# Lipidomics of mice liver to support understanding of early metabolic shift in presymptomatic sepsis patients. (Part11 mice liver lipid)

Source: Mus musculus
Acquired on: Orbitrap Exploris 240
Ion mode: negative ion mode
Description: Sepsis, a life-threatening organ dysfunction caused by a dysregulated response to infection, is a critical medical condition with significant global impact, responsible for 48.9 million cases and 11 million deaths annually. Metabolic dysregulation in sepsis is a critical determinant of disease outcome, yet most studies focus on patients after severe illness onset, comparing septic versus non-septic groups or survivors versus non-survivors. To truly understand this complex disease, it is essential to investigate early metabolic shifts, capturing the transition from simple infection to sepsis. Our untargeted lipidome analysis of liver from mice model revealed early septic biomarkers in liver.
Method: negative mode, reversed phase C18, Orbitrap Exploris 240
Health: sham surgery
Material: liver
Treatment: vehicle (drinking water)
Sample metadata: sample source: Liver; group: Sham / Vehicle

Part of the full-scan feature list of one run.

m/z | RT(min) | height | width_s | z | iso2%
698.502 | 13.11 | 1.2e5 | 5 | 1 | -
504.134 | 13.11 | 9.6e4 | 10 | 1 | -
512.166 | 13.11 | 7.9e4 | 7 | - | -
565.281 | 13.12 | 9.1e4 | 9 | - | -
339.200 | 13.13 | 1.8e5 | 21 | - | -
1230.206 | 13.13 | 1.3e5 | 4 | 1 | -
300.902 | 13.13 | 9.5e4 | 45 | - | -
1178.193 | 13.13 | 9.4e4 | 4 | - | -
593.122 | 13.14 | 4.4e5 | 4 | - | -
595.121 | 13.14 | 1.3e5 | 4 | - | -
446.906 | 13.14 | 1.3e5 | 12 | - | -
325.184 | 13.15 | 3.6e5 | 23 | - | -
1061.138 | 13.15 | 1.5e5 | 3 | - | -
1183.127 | 13.16 | 5.5e5 | 6 | 1 | 42
294.885 | 13.16 | 1.9e5 | 74 | - | -
1184.206 | 13.16 | 1.6e5 | 5 | - | -
203.074 | 13.17 | 5.2e5 | 5 | - | -
201.071 | 13.17 | 5.1e5 | 3 | - | -
1221.215 | 13.17 | 5.0e5 | 4 | - | -
800.625 | 13.17 | 3.4e5 | 5 | - | -
1114.246 | 13.17 | 3.4e5 | 5 | - | -
372.901 | 13.17 | 2.8e5 | 159 | - | -
570.846 | 13.17 | 2.2e5 | 8 | - | -
1229.145 | 13.17 | 2.1e5 | 5 | - | -
884.638 | 13.17 | 1.4e5 | 7 | - | -
440.889 | 13.18 | 4.8e5 | 155 | - | -
812.542 | 13.18 | 4.6e5 | 6 | 1 | -
1201.143 | 13.18 | 3.6e5 | 5 | 1 | 77
926.610 | 13.18 | 3.4e5 | 5 | - | -
1219.216 | 13.18 | 3.3e5 | 5 | 1 | -
1225.147 | 13.18 | 2.9e5 | 5 | 1 | 97
231.932 | 13.18 | 2.8e5 | 6 | - | -
1063.137 | 13.18 | 2.8e5 | 5 | 1 | -
389.094 | 13.18 | 2.6e5 | 4 | - | -
1144.237 | 13.18 | 2.6e5 | 5 | - | -
227.496 | 13.18 | 2.3e5 | 5 | - | -
1182.205 | 13.18 | 2.1e5 | 5 | - | -
1141.233 | 13.18 | 1.9e5 | 6 | - | -
227.492 | 13.18 | 1.8e5 | 5 | - | -
232.915 | 13.18 | 1.6e5 | 14 | - | -
894.156 | 13.19 | 4.0e5 | 7 | 1 | 57
1214.253 | 13.19 | 3.0e5 | 5 | 1 | -
1030.157 | 13.19 | 3.0e5 | 9 | - | -
1112.248 | 13.19 | 2.7e5 | 5 | 1 | -
1238.141 | 13.19 | 2.6e5 | 5 | 1 | 110
1211.263 | 13.19 | 2.5e5 | 5 | 1 | -
1062.139 | 13.19 | 2.2e5 | 7 | - | -
1213.156 | 13.19 | 1.8e5 | 10 | - | -
1001.171 | 13.20 | 5.3e5 | 9 | 1 | 101
803.105 | 13.20 | 5.2e5 | 5 | 1 | 55
1198.183 | 13.20 | 4.2e5 | 5 | 1 | -
311.169 | 13.20 | 3.5e5 | 26 | - | -
1222.214 | 13.20 | 3.1e5 | 5 | - | -
1197.156 | 13.20 | 2.5e5 | 4 | - | -
576.863 | 13.20 | 2.2e5 | 10 | - | -
880.529 | 13.20 | 2.1e5 | 5 | - | -
1143.150 | 13.20 | 2.0e5 | 10 | - | -
1090.164 | 13.20 | 1.9e5 | 5 | - | -
707.527 | 13.21 | 4.4e5 | 5 | - | -
636.557 | 13.21 | 3.3e5 | 3 | - | -
508.876 | 13.21 | 3.0e5 | 47 | - | -
1005.168 | 13.21 | 2.6e5 | 3 | - | -
1085.220 | 13.21 | 2.3e5 | 3 | - | -
1155.193 | 13.21 | 1.8e5 | 7 | - | -
1185.734 | 13.22 | 5.4e5 | 5 | 1 | 20
662.573 | 13.22 | 3.6e5 | 5 | - | -
1086.218 | 13.22 | 2.6e5 | 3 | 1 | -
779.488 | 13.22 | 2.1e5 | 3 | 1 | -
991.205 | 13.22 | 1.9e5 | 3 | - | -
1207.716 | 13.22 | 1.9e5 | 3 | 1 | -
652.543 | 13.24 | 1.6e5 | 3 | - | -
993.205 | 13.24 | 1.5e5 | 2 | - | -
775.514 | 13.24 | 1.2e5 | 2 | - | -
679.562 | 13.24 | 8.6e4 | 3 | - | -
377.272 | 13.25 | 2.1e5 | 25 | - | -
911.647 | 13.26 | 2.3e5 | 5 | 1 | -
778.574 | 13.26 | 8.2e4 | 4 | - | -
973.617 | 13.26 | 7.9e4 | 5 | - | -
341.049 | 13.27 | 3.2e5 | 42 | - | -
820.584 | 13.27 | 3.1e5 | 5 | 1 | -
346.018 | 13.27 | 2.5e5 | 22 | - | -
924.527 | 13.27 | 1.5e5 | 5 | - | -
204.974 | 13.27 | 1.2e5 | 7 | - | -
979.634 | 13.27 | 8.5e4 | 5 | - | -
504.135 | 13.27 | 8.3e4 | 18 | - | -
1161.218 | 13.28 | 2.2e5 | 4 | 1 | 78
992.515 | 13.28 | 1.7e5 | 5 | 1 | -
565.281 | 13.28 | 1.6e5 | 19 | 1 | -
1088.130 | 13.28 | 1.6e5 | 7 | 1 | -
852.529 | 13.28 | 1.3e5 | 4 | - | -
221.842 | 13.28 | 1.2e5 | 21 | - | -
492.108 | 13.28 | 1.2e5 | 12 | - | -
494.106 | 13.28 | 1.0e5 | 14 | - | -
879.545 | 13.28 | 9.2e4 | 5 | - | -
807.616 | 13.28 | 8.8e4 | 5 | - | -
535.288 | 13.28 | 8.4e4 | 13 | - | -
1004.170 | 13.29 | 4.0e5 | 8 | - | -
970.192 | 13.29 | 3.4e5 | 4 | 1 | -
1030.189 | 13.29 | 3.1e5 | 6 | 1 | 36
885.631 | 13.29 | 2.5e5 | 5 | 1 | -
930.545 | 13.29 | 2.0e5 | 5 | 1 | -
1006.169 | 13.29 | 1.6e5 | 4 | - | -
875.685 | 13.29 | 1.3e5 | 5 | 1 | -
1089.154 | 13.29 | 8.7e4 | 3 | - | -
465.247 | 13.29 | 7.9e4 | 8 | - | -
1084.185 | 13.30 | 1.0e5 | 3 | - | -
849.669 | 13.30 | 1.0e5 | 4 | - | -
271.007 | 13.30 | 9.5e4 | 21 | - | -
853.660 | 13.30 | 8.9e4 | 3 | - | -
219.845 | 13.31 | 2.1e5 | 16 | - | -
502.137 | 13.31 | 1.6e5 | 10 | - | -
207.837 | 13.31 | 8.5e4 | 14 | - | -
252.997 | 13.32 | 1.5e5 | 21 | - | -
261.892 | 13.32 | 9.0e4 | 21 | - | -
688.588 | 13.33 | 2.1e5 | 4 | 1 | -
892.643 | 13.33 | 1.8e5 | 5 | 1 | -
678.558 | 13.33 | 1.3e5 | 5 | 1 | 35
677.544 | 13.34 | 8.7e4 | 8 | - | -
1174.196 | 13.37 | 1.3e5 | 6 | - | -
626.548 | 13.37 | 1.2e5 | 5 | - | -
367.906 | 13.37 | 1.0e5 | 16 | - | -
1236.158 | 13.37 | 9.7e4 | 14 | - | -
609.557 | 13.38 | 2.7e5 | 5 | 1 | -
846.622 | 13.38 | 2.6e5 | 4 | 1 | -
1292.166 | 13.38 | 1.5e5 | 15 | - | -
838.557 | 13.38 | 1.5e5 | 5 | - | -
599.528 | 13.38 | 1.3e5 | 6 | - | -
1156.184 | 13.38 | 1.3e5 | 6 | - | -
955.121 | 13.38 | 9.7e4 | 5 | - | -
1239.162 | 13.38 | 8.7e4 | 14 | 1 | -
1062.139 | 13.39 | 4.2e5 | 5 | - | -
607.328 | 13.39 | 3.8e5 | 22 | 1 | -
936.112 | 13.39 | 2.0e5 | 5 | - | -
1162.219 | 13.39 | 2.0e5 | 4 | 1 | 59
937.110 | 13.39 | 2.0e5 | 5 | 1 | -
644.850 | 13.39 | 1.7e5 | 16 | - | -
1237.155 | 13.39 | 1.5e5 | 6 | - | -
792.612 | 13.39 | 1.3e5 | 7 | - | -
227.492 | 13.39 | 1.1e5 | 5 | - | -
467.189 | 13.39 | 8.5e4 | 14 | - | -
1088.154 | 13.40 | 4.8e5 | 5 | 1 | 71
1063.137 | 13.40 | 4.8e5 | 5 | 1 | 45
1086.135 | 13.40 | 4.5e5 | 6 | 1 | -
1229.204 | 13.40 | 4.3e5 | 5 | 1 | 100
1085.137 | 13.40 | 4.1e5 | 6 | - | -
843.658 | 13.40 | 3.8e5 | 5 | 1 | -
1119.208 | 13.40 | 3.7e5 | 6 | 1 | 26
828.591 | 13.40 | 3.3e5 | 4 | 1 | -
1084.147 | 13.40 | 2.8e5 | 5 | - | -
870.562 | 13.40 | 2.7e5 | 4 | 1 | -
1180.202 | 13.40 | 2.3e5 | 7 | 1 | -
846.562 | 13.40 | 1.8e5 | 3 | - | -
436.877 | 13.40 | 1.2e5 | 14 | - | -
1235.164 | 13.40 | 9.9e4 | 14 | - | -
205.840 | 13.40 | 9.5e4 | 12 | - | -
395.908 | 13.40 | 9.2e4 | 17 | - | -
1061.138 | 13.41 | 3.6e5 | 5 | - | -
935.112 | 13.41 | 1.6e5 | 5 | - | -
953.124 | 13.41 | 9.0e4 | 5 | - | -
955.230 | 13.42 | 2.9e5 | 3 | 1 | -
938.549 | 13.42 | 1.4e5 | 3 | - | -
566.834 | 13.42 | 8.7e4 | 18 | - | -
1021.219 | 13.43 | 2.2e5 | 3 | - | -
692.340 | 13.45 | 2.4e5 | 3 | 1 | -
294.953 | 13.46 | 1.1e5 | 21 | - | -
248.900 | 13.46 | 1.1e5 | 21 | - | -
384.935 | 13.46 | 1.1e5 | 15 | - | -
614.528 | 13.47 | 1.3e5 | 4 | - | -
498.847 | 13.47 | 1.3e5 | 16 | - | -
818.629 | 13.47 | 1.2e5 | 7 | - | -
504.864 | 13.47 | 1.1e5 | 13 | - | -
572.851 | 13.47 | 1.0e5 | 12 | - | -
424.911 | 13.47 | 8.9e4 | 21 | - | -
692.543 | 13.47 | 8.2e4 | 4 | - | -
310.931 | 13.48 | 4.2e5 | 45 | - | -
893.156 | 13.48 | 3.4e5 | 3 | - | -
895.155 | 13.48 | 3.2e5 | 3 | - | -
624.557 | 13.48 | 2.7e5 | 4 | 1 | -
1100.090 | 13.48 | 2.5e5 | 3 | 1 | 77
1151.189 | 13.48 | 2.3e5 | 5 | - | -
300.902 | 13.48 | 1.6e5 | 17 | - | -
1126.179 | 13.48 | 1.6e5 | 5 | 1 | 52
1156.186 | 13.48 | 1.5e5 | 4 | 1 | -
582.880 | 13.48 | 1.5e5 | 16 | - | -
650.573 | 13.48 | 1.4e5 | 4 | - | -
1035.181 | 13.48 | 1.3e5 | 3 | 1 | -
641.547 | 13.48 | 1.1e5 | 4 | - | -
1293.162 | 13.48 | 1.1e5 | 19 | - | -
1091.061 | 13.48 | 9.6e4 | 5 | 1 | 65
321.904 | 13.48 | 8.0e4 | 19 | - | -
378.918 | 13.50 | 4.4e5 | 29 | - | -
804.106 | 13.50 | 3.8e5 | 3 | - | -
514.893 | 13.50 | 2.0e5 | 17 | - | -
1037.197 | 13.50 | 2.0e5 | 3 | 1 | 99
238.932 | 13.50 | 1.3e5 | 16 | - | -
259.934 | 13.50 | 1.2e5 | 20 | - | -
712.838 | 13.50 | 8.7e4 | 19 | - | -
868.644 | 13.51 | 2.4e5 | 5 | 1 | -
316.948 | 13.51 | 2.2e5 | 18 | - | -
368.889 | 13.51 | 1.9e5 | 33 | - | -
374.906 | 13.51 | 8.3e4 | 8 | - | -
804.589 | 13.52 | 3.0e5 | 7 | - | -
446.905 | 13.52 | 2.7e5 | 16 | - | -
728.559 | 13.52 | 2.1e5 | 6 | 1 | -
226.966 | 13.52 | 1.4e5 | 13 | - | -
746.138 | 13.52 | 9.4e4 | 3 | - | -
905.228 | 13.53 | 4.3e5 | 3 | 1 | 80
743.139 | 13.53 | 3.4e5 | 3 | - | -
964.211 | 13.53 | 3.3e5 | 3 | - | -
593.122 | 13.53 | 2.9e5 | 3 | 1 | 35
818.177 | 13.53 | 1.6e5 | 3 | - | -
1215.153 | 13.53 | 1.1e5 | 8 | 1 | -
362.940 | 13.53 | 9.3e4 | 13 | - | -
833.188 | 13.53 | 8.4e4 | 3 | 1 | -
306.919 | 13.54 | 1.4e5 | 17 | - | -
1120.145 | 13.56 | 2.6e5 | 3 | - | -
1155.185 | 13.56 | 2.3e5 | 3 | - | -
1129.175 | 13.56 | 1.9e5 | 3 | 1 | -
1125.180 | 13.56 | 1.1e5 | 8 | - | -
814.640 | 13.56 | 1.0e5 | 3 | - | -
1083.182 | 13.57 | 5.7e5 | 3 | - | -
893.155 | 13.57 | 5.1e5 | 4 | 1 | 77
1153.186 | 13.57 | 3.9e5 | 9 | - | -
1159.235 | 13.57 | 1.8e5 | 3 | - | -
1037.195 | 13.57 | 1.6e5 | 3 | - | -
1061.638 | 13.58 | 5.0e5 | 5 | 1 | -
1123.607 | 13.58 | 3.6e5 | 5 | 1 | -
909.638 | 13.58 | 3.3e5 | 5 | - | -
942.646 | 13.58 | 2.7e5 | 5 | - | -
676.588 | 13.58 | 2.6e5 | 5 | - | -
1041.634 | 13.58 | 1.4e5 | 5 | - | -
874.664 | 13.59 | 4.6e5 | 5 | 1 | -
203.074 | 13.59 | 3.7e5 | 5 | - | -
201.071 | 13.59 | 3.3e5 | 6 | - | -
1303.166 | 13.59 | 3.1e5 | 5 | 1 | -
941.636 | 13.59 | 2.3e5 | 5 | - | -
1097.200 | 13.59 | 2.1e5 | 7 | 1 | -
1009.624 | 13.59 | 1.9e5 | 5 | - | -
1129.625 | 13.59 | 1.8e5 | 5 | - | -
1045.589 | 13.59 | 1.3e5 | 5 | - | -
931.615 | 13.59 | 1.3e5 | 5 | - | -
1294.237 | 13.60 | 4.2e5 | 4 | 1 | -
1086.128 | 13.60 | 3.8e5 | 5 | 1 | 83
1085.128 | 13.60 | 3.4e5 | 6 | - | -
1198.288 | 13.60 | 2.4e5 | 3 | - | -
797.653 | 13.60 | 2.1e5 | 4 | - | -
971.655 | 13.60 | 2.1e5 | 5 | - | -
973.647 | 13.60 | 1.9e5 | 5 | - | -
1188.266 | 13.60 | 1.7e5 | 4 | - | -
1191.594 | 13.60 | 1.7e5 | 5 | 1 | -
870.655 | 13.60 | 1.4e5 | 5 | - | -
730.575 | 13.60 | 1.3e5 | 5 | - | -
1071.168 | 13.60 | 1.3e5 | 7 | - | -
983.617 | 13.61 | 3.2e5 | 6 | 1 | 54
1286.280 | 13.61 | 2.7e5 | 4 | 1 | -
1298.166 | 13.61 | 2.6e5 | 3 | 1 | -
1293.235 | 13.61 | 2.4e5 | 5 | - | -
877.215 | 13.61 | 2.0e5 | 3 | - | -
1051.605 | 13.61 | 1.9e5 | 6 | 1 | -
1289.170 | 13.61 | 1.8e5 | 6 | 1 | 108
1289.261 | 13.61 | 1.7e5 | 4 | 1 | -
1218.256 | 13.61 | 1.6e5 | 5 | - | -
905.601 | 13.61 | 1.1e5 | 7 | - | -
227.492 | 13.61 | 9.8e4 | 9 | - | -
491.359 | 13.63 | 5.3e5 | 15 | 1 | -
844.641 | 13.63 | 2.8e5 | 5 | - | -
883.622 | 13.63 | 2.4e5 | 5 | - | -
1253.149 | 13.63 | 2.1e5 | 5 | - | -
907.227 | 13.63 | 1.9e5 | 3 | - | -
945.639 | 13.63 | 1.5e5 | 4 | - | -
1165.580 | 13.63 | 1.2e5 | 6 | - | -
1175.184 | 13.64 | 5.7e5 | 7 | - | -
889.617 | 13.64 | 3.8e5 | 6 | 1 | 46
1029.604 | 13.64 | 3.6e5 | 6 | 1 | -
1035.620 | 13.64 | 3.6e5 | 4 | 1 | -
1254.148 | 13.64 | 2.9e5 | 6 | 1 | 67
1020.221 | 13.64 | 2.7e5 | 3 | - | -
941.205 | 13.64 | 2.1e5 | 4 | 1 | 76
861.183 | 13.64 | 1.4e5 | 3 | - | -
1187.268 | 13.64 | 1.1e5 | 4 | - | -
951.592 | 13.64 | 1.0e5 | 3 | - | -
593.122 | 13.65 | 2.5e5 | 3 | - | -
1097.591 | 13.65 | 2.5e5 | 5 | 1 | -
1099.195 | 13.65 | 2.2e5 | 7 | 1 | 72
1009.129 | 13.65 | 9.9e4 | 3 | - | -
1213.158 | 13.65 | 9.3e4 | 5 | - | -
863.684 | 13.65 | 9.0e4 | 3 | - | -
256.955 | 13.66 | 4.9e5 | 16 | - | -
860.638 | 13.66 | 3.6e5 | 5 | 1 | -
1232.203 | 13.66 | 2.8e5 | 5 | 1 | -
729.473 | 13.66 | 2.8e5 | 3 | 1 | -
657.512 | 13.66 | 2.5e5 | 3 | - | -
1154.187 | 13.66 | 2.3e5 | 4 | 1 | -
1152.190 | 13.66 | 2.3e5 | 22 | - | -
271.007 | 13.66 | 9.3e4 | 15 | - | -
493.242 | 13.67 | 5.3e5 | 17 | 1 | -
299.002 | 13.67 | 4.4e5 | 17 | - | -
346.018 | 13.67 | 2.5e5 | 16 | - | -
565.281 | 13.67 | 8.7e4 | 15 | 1 | -
607.328 | 13.68 | 2.7e5 | 16 | - | -
1159.238 | 13.68 | 2.2e5 | 4 | 1 | -
252.997 | 13.68 | 1.5e5 | 16 | - | -
1227.223 | 13.68 | 1.1e5 | 5 | 1 | -
1279.099 | 13.69 | 3.3e5 | 6 | 1 | 51
780.591 | 13.69 | 3.0e5 | 5 | 1 | 10
219.845 | 13.69 | 1.2e5 | 15 | - | -
207.976 | 13.69 | 1.0e5 | 19 | - | -
683.528 | 13.70 | 4.5e5 | 4 | 1 | 10
751.514 | 13.70 | 2.5e5 | 4 | 1 | -
755.489 | 13.70 | 2.4e5 | 4 | 1 | -
1277.099 | 13.70 | 2.0e5 | 6 | 1 | -
754.575 | 13.70 | 1.3e5 | 5 | 1 | -
754.357 | 13.70 | 1.1e5 | 3 | 1 | 101
682.532 | 13.71 | 1.0e5 | 5 | - | -
733.543 | 13.72 | 2.7e5 | 4 | 1 | -
805.507 | 13.72 | 1.3e5 | 4 | 1 | -
801.531 | 13.72 | 1.2e5 | 3 | - | -
1065.222 | 13.73 | 2.3e5 | 3 | 1 | 87
421.226 | 13.76 | 1.1e5 | 16 | - | -
259.934 | 13.76 | 1.1e5 | 92 | - | -
910.651 | 13.76 | 8.7e4 | 3 | - | -
639.127 | 13.77 | 5.3e5 | 4 | 1 | 39
968.224 | 13.77 | 4.4e5 | 4 | 1 | 78
1217.135 | 13.77 | 3.9e5 | 7 | 1 | -
709.542 | 13.77 | 2.6e5 | 4 | 1 | -
781.504 | 13.77 | 2.0e5 | 4 | 1 | -
964.211 | 13.77 | 1.9e5 | 5 | - | -
965.208 | 13.77 | 1.9e5 | 5 | - | -
977.230 | 13.77 | 1.2e5 | 3 | 1 | 71
782.370 | 13.77 | 1.0e5 | 4 | - | -
861.184 | 13.77 | 9.3e4 | 4 | 1 | 69
1180.204 | 13.77 | 9.1e4 | 5 | 1 | -
780.372 | 13.77 | 8.7e4 | 4 | - | -
708.545 | 13.77 | 8.5e4 | 3 | - | -
1174.195 | 13.77 | 8.0e4 | 5 | - | -
440.889 | 13.78 | 2.5e5 | 78 | - | -
1155.191 | 13.78 | 1.6e5 | 7 | 1 | -
212.911 | 13.78 | 1.0e5 | 14 | - | -
756.591 | 13.79 | 1.6e5 | 4 | 1 | -
950.164 | 13.79 | 1.3e5 | 6 | 1 | 52
949.162 | 13.79 | 1.2e5 | 6 | - | -
734.549 | 13.80 | 1.3e5 | 3 | 1 | -
1039.216 | 13.80 | 9.3e4 | 8 | 1 | 104
677.566 | 13.81 | 4.6e5 | 4 | 1 | -
772.586 | 13.81 | 3.9e5 | 4 | 1 | -
651.551 | 13.81 | 3.5e5 | 4 | 1 | -
778.568 | 13.81 | 1.7e5 | 4 | 1 | -
840.573 | 13.81 | 9.6e4 | 3 | - | -
706.560 | 13.82 | 5.3e5 | 3 | 1 | -
752.551 | 13.82 | 1.3e5 | 4 | 1 | -
844.643 | 13.83 | 5.5e5 | 4 | 1 | 36
1056.245 | 13.83 | 4.1e5 | 3 | 1 | -
922.659 | 13.83 | 3.1e5 | 4 | 1 | -
1171.237 | 13.83 | 3.0e5 | 3 | 1 | -
1092.222 | 13.83 | 2.6e5 | 3 | - | -
1094.220 | 13.83 | 2.2e5 | 3 | 1 | -
859.689 | 13.83 | 2.2e5 | 5 | 1 | -
877.144 | 13.83 | 2.1e5 | 3 | 1 | -
1380.112 | 13.83 | 2.0e5 | 4 | 1 | 69
871.660 | 13.83 | 1.8e5 | 3 | 1 | -
1114.228 | 13.83 | 1.2e5 | 4 | - | -
990.646 | 13.83 | 1.0e5 | 3 | - | -
1145.095 | 13.83 | 8.9e4 | 9 | - | -
527.447 | 13.85 | 4.2e5 | 5 | 1 | -
1055.245 | 13.85 | 3.6e5 | 4 | - | -
1235.143 | 13.85 | 3.0e5 | 4 | 1 | -
875.145 | 13.85 | 3.0e5 | 3 | - | -
1379.109 | 13.85 | 1.4e5 | 5 | - | -
1120.240 | 13.85 | 1.2e5 | 5 | - | -
777.530 | 13.85 | 1.2e5 | 4 | - | -
1146.095 | 13.85 | 1.1e5 | 5 | 1 | 80
818.628 | 13.86 | 5.3e5 | 4 | 1 | 40
896.644 | 13.86 | 3.6e5 | 4 | 1 | -
1249.217 | 13.86 | 1.2e5 | 4 | 1 | 46
833.674 | 13.86 | 1.1e5 | 5 | 1 | -
1248.222 | 13.86 | 8.1e4 | 7 | - | -
1266.225 | 13.87 | 9.9e4 | 12 | - | -
964.629 | 13.87 | 8.5e4 | 3 | 1 | -
1263.140 | 13.88 | 1.2e5 | 9 | 1 | -
716.600 | 13.88 | 1.0e5 | 3 | - | -
804.581 | 13.89 | 4.2e5 | 3 | 1 | -
760.562 | 13.89 | 1.7e5 | 3 | - | -
732.575 | 13.90 | 4.7e5 | 3 | 1 | -
677.566 | 13.90 | 2.9e5 | 4 | - | -
871.691 | 13.90 | 1.6e5 | 5 | - | -
372.901 | 13.90 | 1.6e5 | 59 | - | -
656.558 | 13.91 | 5.0e5 | 3 | 1 | -
294.885 | 13.91 | 9.5e4 | 50 | - | -
1093.221 | 13.92 | 4.3e5 | 5 | 1 | -
1170.239 | 13.92 | 3.8e5 | 5 | - | -
203.074 | 13.92 | 2.8e5 | 3 | - | -
1097.205 | 13.92 | 2.5e5 | 5 | 1 | 93
508.876 | 13.92 | 2.4e5 | 64 | - | -
1367.259 | 13.92 | 2.0e5 | 4 | 1 | -
201.071 | 13.92 | 2.0e5 | 3 | - | -
1378.186 | 13.92 | 1.9e5 | 4 | - | -
1039.231 | 13.92 | 1.5e5 | 3 | - | -
1350.188 | 13.92 | 1.5e5 | 5 | - | -
1373.183 | 13.92 | 1.4e5 | 4 | 1 | -
789.144 | 13.92 | 1.3e5 | 4 | - | -
